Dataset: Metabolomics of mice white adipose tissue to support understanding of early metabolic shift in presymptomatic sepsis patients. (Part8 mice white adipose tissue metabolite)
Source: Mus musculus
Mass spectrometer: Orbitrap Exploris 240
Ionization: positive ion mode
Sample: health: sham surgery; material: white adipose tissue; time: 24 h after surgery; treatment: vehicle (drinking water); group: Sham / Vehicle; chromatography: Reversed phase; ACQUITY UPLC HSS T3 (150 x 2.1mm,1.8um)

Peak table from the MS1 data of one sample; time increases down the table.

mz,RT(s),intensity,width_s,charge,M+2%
394.353,746,2.2e5,7,-,-
377.326,746,1.1e5,8,-,-
97.101,746,7.1e4,12,-,-
181.987,746,6.2e4,11,-,-
427.303,747,2.8e5,9,1,-
480.374,747,1.0e5,32,-,-
554.429,747,2.1e5,7,1,-
387.310,747,1.0e5,5,-,-
123.055,747,6.7e4,3,-,-
330.008,747,6.5e4,11,-,-
333.300,748,2.7e5,11,-,-
350.326,748,1.7e5,9,-,-
187.133,748,8.0e4,21,-,-
305.247,748,7.9e4,5,-,-
528.767,748,7.3e4,11,-,-
624.236,748,7.2e4,32,-,-
237.185,748,7.2e4,26,-,-
380.337,748,6.5e4,23,-,-
684.203,749,8.3e4,18,-,-
467.301,749,7.8e4,9,-,-
348.275,749,2.3e5,6,-,-
491.309,749,8.7e4,43,-,-
440.382,749,6.5e4,14,-,-
119.086,750,7.2e4,37,-,-
67.054,750,6.8e4,7,-,-
593.442,750,6.6e4,6,-,-
546.488,751,8.3e4,24,-,-
434.852,751,8.0e4,34,-,-
543.842,751,8.7e4,18,-,-
225.185,751,7.2e4,20,-,-
510.400,752,1.9e5,9,1,-
87.085,752,9.5e4,11,-,-
193.159,752,6.2e4,9,-,-
297.083,753,7.6e4,5,-,-
230.183,753,6.7e4,21,-,-
192.008,753,6.7e4,5,-,-
359.243,753,6.7e4,28,-,-
556.442,753,6.5e4,7,-,-
601.374,753,6.5e4,17,-,-
347.125,753,6.4e4,30,-,-
206.988,753,6.4e4,17,-,-
447.282,754,8.1e4,12,-,-
143.107,754,7.1e4,21,-,-
157.084,754,6.5e4,11,-,-
229.143,754,6.5e4,17,-,-
587.868,754,6.4e4,6,-,-
343.296,754,6.3e4,9,-,-
155.047,754,6.2e4,5,-,-
200.164,755,8.0e4,30,-,-
369.384,755,7.1e4,8,-,-
230.890,755,6.3e4,17,-,-
89.964,755,7.9e4,36,-,-
700.262,755,7.3e4,16,-,-
848.515,755,7.1e4,5,-,-
521.773,755,6.6e4,37,-,-
199.126,756,7.5e4,22,-,-
518.812,756,7.5e4,38,-,-
448.350,756,6.4e4,12,-,-
136.990,756,6.1e4,8,-,-
716.552,757,1.7e5,12,-,-
215.126,757,6.5e4,28,-,-
150.112,757,6.4e4,7,-,-
103.075,758,7.1e4,25,-,-
445.288,758,7.1e4,7,-,-
177.956,758,6.9e4,24,-,-
129.048,758,6.8e4,4,-,-
297.242,759,7.8e4,14,-,-
103.050,759,6.8e4,27,-,-
195.101,759,6.2e4,9,-,-
719.703,759,7.5e4,18,-,-
88.022,759,7.2e4,16,-,-
114.055,759,6.5e4,22,-,-
631.894,759,6.3e4,6,-,-
469.295,760,8.0e4,12,-,-
565.855,761,7.1e4,10,-,-
672.525,761,2.3e5,11,1,-
70.073,761,8.5e4,18,-,-
469.329,761,7.9e4,9,-,-
125.032,761,7.6e4,45,-,-
172.170,761,7.5e4,35,-,-
331.889,761,6.6e4,5,-,-
141.001,762,7.2e4,4,-,-
309.240,762,6.5e4,6,-,-
163.075,763,8.4e4,26,-,-
355.286,763,6.2e4,7,-,-
628.499,763,3.4e5,11,1,-
131.070,763,7.7e4,48,-,-
135.117,763,7.0e4,14,-,-
528.768,763,6.6e4,9,-,-
184.133,763,6.5e4,33,-,-
113.096,764,8.5e4,42,-,-
127.112,764,7.4e4,27,-,-
288.290,764,6.9e4,7,-,-
564.359,764,8.5e4,25,-,-
237.185,765,8.2e4,11,-,-
365.303,765,6.7e4,14,-,-
213.185,766,7.7e4,22,-,-
584.473,766,3.8e5,12,1,-
73.969,766,6.7e4,9,-,-
625.588,767,6.8e4,9,-,-
